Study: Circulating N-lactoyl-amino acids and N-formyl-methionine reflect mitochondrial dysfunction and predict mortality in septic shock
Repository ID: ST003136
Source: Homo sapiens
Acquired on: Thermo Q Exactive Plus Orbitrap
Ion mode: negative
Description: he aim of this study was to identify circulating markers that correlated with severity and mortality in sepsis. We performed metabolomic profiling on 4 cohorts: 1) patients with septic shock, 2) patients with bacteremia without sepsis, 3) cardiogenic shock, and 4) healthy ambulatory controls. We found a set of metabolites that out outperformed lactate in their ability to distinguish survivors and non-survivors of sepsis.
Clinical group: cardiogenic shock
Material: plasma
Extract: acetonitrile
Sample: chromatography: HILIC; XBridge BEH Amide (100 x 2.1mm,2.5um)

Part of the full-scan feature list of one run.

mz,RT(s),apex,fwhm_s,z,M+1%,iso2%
230.013,87,1.3e8,6,1,8,4
197.155,87,5.6e6,3,-,-,-
224.062,87,3.9e6,6,2,23,-
178.087,87,3.8e6,5,-,-,-
101.061,87,2.9e6,3,1,9,-
93.035,88,4.0e7,3,1,11,-
344.107,88,6.1e6,6,1,18,4
115.040,88,2.1e6,8,1,6,-
195.139,88,1.5e6,6,1,14,-
181.992,88,1.2e6,7,-,-,-
260.023,90,3.5e6,7,1,11,-
864.576,90,2.5e6,6,1,53,-
151.059,90,2.0e6,5,-,-,-
868.607,90,1.3e6,8,1,54,23
137.024,91,7.1e8,8,1,8,1
171.139,91,1.1e7,7,1,12,-
200.039,91,1.0e7,7,1,8,4
293.176,91,5.6e6,7,1,17,2
840.576,91,4.3e6,6,1,49,-
169.123,91,2.6e6,6,1,20,-
421.223,91,2.5e6,7,1,26,-
183.139,91,2.2e6,7,-,-,-
866.590,91,1.2e6,6,1,46,-
219.114,92,2.9e6,7,1,12,-
842.590,92,2.0e6,8,1,39,-
107.038,92,1.4e6,3,-,-,-
844.606,92,1.3e6,8,1,37,12
157.087,92,1.1e6,6,-,-,-
150.056,93,1.5e8,6,1,9,-
816.576,93,5.4e6,7,1,52,-
162.056,93,1.5e6,6,-,-,-
157.123,94,5.9e6,6,1,9,-
818.591,94,2.8e6,8,1,43,14
167.035,95,1.1e7,6,1,9,-
148.040,95,6.5e6,5,1,8,16
279.614,95,3.7e6,7,2,33,-
185.118,95,1.8e6,5,1,11,-
227.997,95,1.8e6,6,1,7,-
246.075,95,1.5e6,7,2,22,-
455.247,95,1.2e6,6,1,25,-
215.165,95,1.1e6,6,1,12,-
143.108,96,1.8e7,6,1,9,-
280.622,96,7.9e6,6,2,29,-
165.092,96,6.6e6,5,1,11,-
187.134,96,2.7e6,6,1,10,-
107.050,96,2.0e6,6,1,6,-
315.254,96,1.8e6,5,1,17,-
213.150,96,1.5e6,5,1,14,-
98.025,96,1.4e6,7,-,-,-
210.067,98,1.2e7,6,1,11,-
205.135,98,7.2e6,5,1,13,-
222.077,98,1.6e6,5,-,-,-
129.056,99,9.8e7,14,1,7,1
182.046,99,1.8e7,12,1,8,-
247.082,100,1.3e6,15,1,9,-
283.109,101,1.4e6,6,1,17,-
146.966,101,1.2e6,5,-,-,-
254.623,102,7.5e6,6,2,28,-
580.362,102,1.6e6,6,1,34,-
582.378,102,1.4e6,5,1,33,-
578.347,103,1.1e6,6,1,27,-
554.346,105,6.4e6,6,1,28,6
537.331,105,1.1e6,6,1,25,-
255.631,106,8.2e6,6,2,29,-
146.966,107,2.0e6,10,-,-,-
87.009,109,3.9e6,7,1,3,-
114.020,111,1.3e6,11,1,4,-
205.044,112,4.0e6,14,-,-,-
90.019,112,2.6e6,11,-,-,-
113.097,112,1.4e6,17,1,8,-
115.040,117,2.3e7,16,1,6,1
254.982,117,1.9e6,7,1,6,4
115.076,120,1.8e6,14,1,7,-
242.176,120,1.1e6,19,1,13,-
165.056,123,2.0e6,18,1,10,-
80.917,126,1.2e7,14,-,-,-
78.919,126,9.0e6,6,-,-,-
140.919,127,1.2e6,13,-,-,-
178.844,127,1.0e6,14,-,-,-
182.825,127,1.0e6,11,-,-,-
180.842,127,1.0e6,14,-,-,-
151.040,129,4.0e6,20,1,10,-
142.917,129,1.1e6,13,-,-,-
78.919,130,1.0e7,5,-,-,-
159.103,130,1.6e6,19,1,9,-
121.030,131,5.9e6,17,1,7,-
150.056,131,1.8e6,5,-,-,-
151.051,132,2.6e6,7,1,9,1
273.972,134,4.8e6,9,1,10,98
254.623,134,3.8e6,27,2,27,-
211.072,134,1.7e6,11,1,23,-
107.050,136,1.6e6,14,-,-,-
101.025,137,5.3e6,14,1,4,1
554.346,137,2.6e6,21,1,30,6
267.124,138,2.3e6,20,1,16,1
150.056,140,5.6e6,9,-,-,-
131.071,142,2.6e6,22,1,8,-
174.056,142,2.4e6,19,-,-,-
130.066,143,1.7e6,19,-,-,-
389.100,144,3.0e6,13,1,20,4
150.056,150,6.5e6,12,1,8,-
93.035,150,1.5e6,7,-,-,-
194.046,151,9.3e7,22,1,10,1
137.024,151,1.2e6,17,-,-,-
255.631,152,1.3e7,7,2,28,-
94.981,152,5.2e6,5,-,-,-
287.612,152,2.0e6,7,2,24,-
204.067,152,1.7e6,25,1,12,-
113.024,152,1.5e6,18,1,6,4
115.040,154,2.2e7,11,1,6,1
87.009,154,2.0e6,4,-,-,-
254.623,154,1.6e6,9,2,28,-
471.242,154,1.5e6,9,1,27,-
328.162,154,1.1e6,10,2,38,-
90.019,154,1.1e6,5,-,-,-
288.620,155,8.9e6,9,2,29,-
172.958,155,3.5e6,11,-,-,-
119.017,155,1.9e6,11,1,3,4
116.929,155,1.6e6,15,-,-,-
157.087,155,1.5e6,10,1,8,-
155.002,155,1.4e6,21,-,-,-
75.009,155,1.1e6,11,-,-,-
448.307,156,4.3e6,12,1,28,5
232.028,156,1.4e6,11,1,9,4
206.082,156,1.1e6,14,1,13,-
192.067,156,1.1e6,12,1,11,-
87.009,157,4.7e7,5,1,4,1
87.009,160,5.7e7,9,1,3,1
90.019,160,4.0e7,10,1,0,1
85.005,167,1.3e6,23,-,-,-
118.059,172,1.4e6,26,1,11,-
83.025,173,1.1e6,68,-,-,-
117.056,174,2.4e7,25,1,0,1
87.009,176,2.0e7,8,-,-,-
357.109,176,1.7e6,15,1,20,3
379.091,176,1.1e6,18,1,19,-
181.051,180,2.7e6,6,-,-,-
177.023,180,1.9e6,11,-,-,-
131.071,181,1.1e6,21,-,-,-
159.103,186,4.2e6,18,1,9,1
422.121,186,1.2e6,5,1,18,-
141.017,187,3.9e6,30,1,5,1
135.031,192,9.8e6,9,1,5,-
191.020,192,4.3e6,20,1,7,2
279.039,193,4.8e7,8,1,10,32
129.019,193,3.4e6,19,1,6,-
188.035,193,1.5e6,7,1,11,-
171.008,193,1.2e6,7,1,7,46
178.051,194,1.3e8,10,1,10,1
148.028,194,1.2e7,5,-,-,-
214.028,194,5.9e6,9,1,10,31
238.049,194,4.7e6,8,1,9,37
243.063,194,4.7e6,13,1,10,2
134.061,194,3.5e6,10,-,-,-
355.140,194,3.0e6,9,1,17,3
177.023,194,2.9e6,19,1,9,4
134.895,194,2.8e6,16,-,-,-
112.052,195,7.8e7,9,1,5,-
398.146,195,2.5e6,12,1,21,3
193.035,195,1.1e6,12,1,8,-
349.033,195,1.0e6,13,1,17,30
279.099,198,4.6e6,10,1,13,2
96.970,198,1.4e6,12,-,-,-
148.028,199,2.0e7,6,1,4,37
239.093,199,7.4e6,10,1,13,1
313.057,199,3.7e6,13,1,15,3
175.025,199,3.3e6,13,1,8,-
113.024,199,1.6e6,10,1,7,-
488.193,199,1.6e6,8,1,25,-
245.061,199,1.2e6,8,1,9,-
255.135,199,1.1e6,19,1,14,-
181.051,200,3.0e7,10,1,10,1
190.054,200,2.0e6,22,1,7,6
176.039,200,2.0e6,24,1,7,-
326.088,200,1.8e6,8,1,19,-
164.058,201,1.0e6,8,1,9,-
82.954,202,1.2e6,5,-,-,-
281.055,204,2.9e7,8,1,10,32
245.078,205,1.1e6,9,1,11,-
157.037,207,4.2e6,10,1,5,1
305.055,208,4.0e6,10,1,12,31
92.928,210,3.2e6,7,-,-,-
215.015,213,1.0e6,8,1,8,33
309.102,214,2.5e7,5,1,13,4
92.035,217,2.4e6,8,-,-,-
137.024,217,2.3e6,12,1,12,-
262.620,217,2.2e6,6,-,-,-
243.135,217,1.3e6,6,1,13,-
263.628,218,5.8e6,6,2,29,-
241.119,218,3.7e6,7,1,11,-
528.264,218,3.5e6,5,1,29,-
75.009,218,2.1e6,7,1,4,-
160.842,218,1.7e6,5,-,-,-
462.177,218,1.7e6,7,1,27,-
162.839,218,1.7e6,5,-,-,-
425.157,218,1.3e6,5,1,17,-
102.020,218,1.1e6,6,-,-,-
103.040,219,5.4e6,8,-,-,-
264.101,219,1.5e6,8,-,-,-
199.038,219,1.2e6,14,1,10,32
263.104,220,2.9e8,5,1,14,1
145.062,220,1.1e7,5,1,5,11
299.080,220,8.4e6,5,1,13,29
302.114,220,1.8e6,5,1,16,-
127.051,220,1.4e6,3,-,-,-
128.035,220,1.3e6,8,-,-,-
150.056,220,1.1e6,11,-,-,-
283.082,221,1.6e7,5,1,14,-
166.018,221,1.7e6,6,1,6,-
311.071,221,1.6e6,6,-,-,-
307.048,221,1.5e6,5,2,21,-
78.986,221,1.2e6,3,-,-,-
182.028,221,1.1e6,6,-,-,-
124.991,223,5.3e7,5,1,2,4
106.059,223,2.8e7,4,1,5,1
215.073,223,7.2e6,5,1,9,-
151.007,223,6.3e6,5,-,-,-
218.092,223,5.8e6,4,1,7,-
89.025,223,5.7e6,19,-,-,-
104.044,223,3.8e6,5,1,3,-
300.039,223,3.6e6,8,1,9,4
92.035,223,3.1e6,12,-,-,-
214.077,223,1.7e6,5,-,-,-
217.096,223,1.3e6,4,-,-,-
73.030,223,1.3e6,9,-,-,-
255.233,223,1.3e6,19,-,-,-
159.030,223,1.2e6,6,-,-,-
221.111,223,1.1e6,4,-,-,-
101.025,224,1.6e7,5,1,4,1
326.088,224,6.7e6,9,1,16,2
151.026,224,4.2e6,7,1,5,-
481.244,224,1.9e6,7,1,27,5
167.046,224,1.4e6,9,-,-,-
195.033,224,1.4e6,7,-,-,-
111.045,224,1.2e6,5,-,-,-
314.056,225,1.9e6,5,2,27,-
115.040,225,1.4e6,6,-,-,-
230.997,226,2.8e6,6,1,8,-
128.047,226,1.3e6,7,-,-,-
85.005,226,1.1e6,77,-,-,-
371.135,227,2.6e7,6,1,18,3
194.046,227,1.6e7,5,1,9,-
274.003,227,4.9e6,6,1,9,4
225.024,227,3.3e6,6,-,-,-
345.156,227,2.0e6,7,1,18,-
464.302,227,1.2e6,7,1,31,-
208.935,227,1.1e6,7,-,-,-
216.981,228,2.2e7,5,1,8,4
92.928,228,1.0e7,8,-,-,-
94.925,228,7.0e6,9,-,-,-
296.114,228,4.7e6,5,1,16,-
96.922,228,1.1e6,9,-,-,-
134.895,230,9.3e6,7,-,-,-
136.892,230,3.0e6,7,-,-,-
101.061,230,1.2e6,34,1,7,-
135.895,230,1.1e6,7,1,6,29
96.970,230,1.1e6,18,-,-,-
246.992,231,1.5e6,6,1,7,-
336.073,231,1.3e6,5,-,-,-
229.048,231,1.2e6,6,-,-,-
181.072,231,1.2e6,8,1,6,-
157.027,231,1.1e6,5,-,-,-
201.054,232,7.5e6,6,1,7,35
269.067,232,1.6e6,5,1,14,-
511.291,232,1.5e6,6,1,29,5
429.167,234,1.8e7,5,1,24,4
117.056,234,3.4e6,6,1,5,-
465.143,234,2.6e6,6,1,24,31
165.077,234,2.1e6,11,1,7,-
210.067,236,1.7e6,6,1,13,-
386.100,236,1.7e6,6,1,18,-
83.025,236,1.1e6,35,1,4,-
197.808,239,1.8e6,5,-,-,-
195.811,239,1.5e6,5,-,-,-
300.040,241,2.3e6,6,1,9,5
133.051,243,4.1e6,5,1,5,-
155.010,243,2.9e6,5,1,6,-
111.020,243,2.6e6,5,1,4,-
539.250,243,1.5e6,6,1,29,-
203.083,244,2.5e7,7,1,12,-
188.056,244,1.7e6,7,1,8,-
261.041,244,1.5e6,7,1,12,30
165.019,244,1.4e6,5,-,-,-
216.981,245,2.9e7,5,1,8,4
137.024,245,7.9e6,5,1,6,-
187.042,246,1.6e7,6,1,6,2
186.045,246,4.3e6,6,1,10,22
131.035,246,2.8e6,5,1,7,-
261.079,246,2.7e6,6,1,9,-
182.066,246,2.3e6,6,-,-,-
264.089,246,2.0e6,6,1,8,-
87.009,246,1.8e6,8,-,-,-
147.045,246,1.5e6,5,1,11,-
357.067,246,1.1e6,7,-,-,-
256.103,246,1.1e6,6,-,-,-
89.025,248,5.2e8,6,1,0,1
92.035,248,4.8e8,6,1,0,1
164.072,248,6.5e7,7,1,10,-
103.040,248,3.5e7,3,1,10,6
190.052,248,2.7e7,6,1,3,1
90.028,248,1.8e7,7,-,-,-
193.062,248,1.0e7,6,-,-,-
223.082,248,9.4e6,7,1,9,2
199.038,248,8.8e6,7,1,6,29
189.056,248,6.8e6,6,-,-,-
192.066,248,2.8e6,6,1,11,-
215.033,248,2.4e6,7,1,9,38
163.061,248,2.0e6,7,-,-,-
224.022,248,1.9e6,5,-,-,-
204.048,248,1.8e6,7,-,-,-
179.056,248,1.5e6,6,-,-,-
196.047,248,1.5e6,5,-,-,-
253.093,248,1.3e6,6,1,11,-
221.012,248,1.2e6,5,-,-,-
201.058,249,4.8e6,6,1,8,29
207.077,249,1.5e6,8,-,-,-
103.040,250,8.2e7,6,1,4,-
204.068,250,3.9e6,6,-,-,-
627.375,250,1.3e6,7,1,42,10
200.061,250,1.1e6,6,-,-,-
515.271,250,1.0e6,5,1,28,-
92.035,251,2.1e8,7,-,-,-
471.245,251,1.3e6,5,1,20,-
89.025,252,1.7e8,6,-,-,-
427.218,252,1.3e6,6,1,23,-
280.071,252,1.1e6,7,1,9,34
383.192,253,1.4e6,6,1,20,-
189.040,255,4.2e7,5,1,7,1
133.051,255,5.3e6,6,1,5,-
116.072,255,5.0e6,5,1,5,-
159.077,255,1.9e6,5,1,6,-
339.166,255,1.3e6,6,1,15,-
130.087,256,1.2e8,7,1,0,-
131.091,256,8.1e6,7,1,3,-
73.030,256,2.4e6,6,-,-,-
269.055,257,2.0e6,6,1,9,34
130.051,258,1.3e7,5,1,5,-
88.041,258,3.2e6,5,-,-,-
135.068,258,1.6e6,6,-,-,-
243.062,259,3.2e7,6,1,10,1
141.017,259,6.0e6,13,-,-,-
356.099,259,1.8e6,5,1,19,-
153.030,259,1.6e6,6,1,7,-
89.025,260,2.9e7,8,-,-,-
183.016,262,2.3e7,7,1,5,-
92.035,262,1.9e7,5,-,-,-
325.096,262,1.5e7,5,1,13,4
556.178,262,1.4e6,5,1,27,-
312.109,263,2.2e7,6,1,15,2
218.103,263,2.5e6,6,1,8,-
613.359,263,1.4e6,6,1,35,10
625.225,263,1.3e6,4,1,33,-
119.035,265,2.7e7,12,1,5,1
149.045,265,6.0e6,10,1,5,1
244.094,265,1.2e6,7,1,10,-
142.051,266,1.6e6,6,1,7,-
128.072,267,4.2e6,6,1,6,-
160.062,270,1.8e7,5,1,7,1
151.061,271,9.6e6,6,1,5,1
256.059,271,4.3e6,8,1,8,30
133.051,271,3.0e6,5,1,5,-
187.038,271,2.9e6,6,1,6,37
260.023,271,2.1e6,10,-,-,-
311.116,271,1.1e6,5,-,-,-
116.035,272,7.1e6,6,1,4,-
144.067,272,7.1e6,5,1,7,-
74.025,272,1.1e6,7,-,-,-
148.044,274,5.8e6,7,-,-,-
142.051,274,1.1e6,7,-,-,-
119.035,275,3.0e7,6,1,4,1
258.075,275,2.6e6,5,1,9,30
144.030,276,4.8e6,11,1,5,-
126.020,276,2.9e6,11,1,6,-
151.007,277,1.4e7,11,1,5,5
171.041,277,2.3e6,6,1,6,1
328.107,279,1.8e6,5,1,12,-
202.109,279,1.4e6,6,1,10,-
176.093,279,1.4e6,6,1,7,-
154.062,281,6.7e6,5,1,6,-
334.126,281,3.9e6,5,1,12,-
331.071,281,1.3e6,10,1,10,4
311.666,285,1.5e6,5,2,33,-
468.171,285,1.3e6,6,1,15,-
139.026,287,1.5e7,6,1,4,1
387.053,287,3.2e6,7,1,11,-
182.032,288,1.3e8,8,1,6,1
180.067,288,2.9e7,6,1,10,1
165.005,288,1.2e7,9,1,5,1
367.105,288,3.3e6,8,1,14,-
96.021,288,2.8e6,8,1,3,-
183.029,288,2.3e6,8,1,4,-
101.025,289,1.0e6,15,-,-,-
509.127,290,2.4e6,6,1,22,-
531.109,290,1.3e6,6,1,19,-
675.165,290,1.2e6,5,-,-,-
83.025,290,1.1e6,27,-,-,-
514.137,290,1.1e6,7,1,18,-
326.088,291,3.0e7,6,1,15,2
199.969,291,1.4e7,6,1,3,9
89.025,291,6.4e6,15,-,-,-
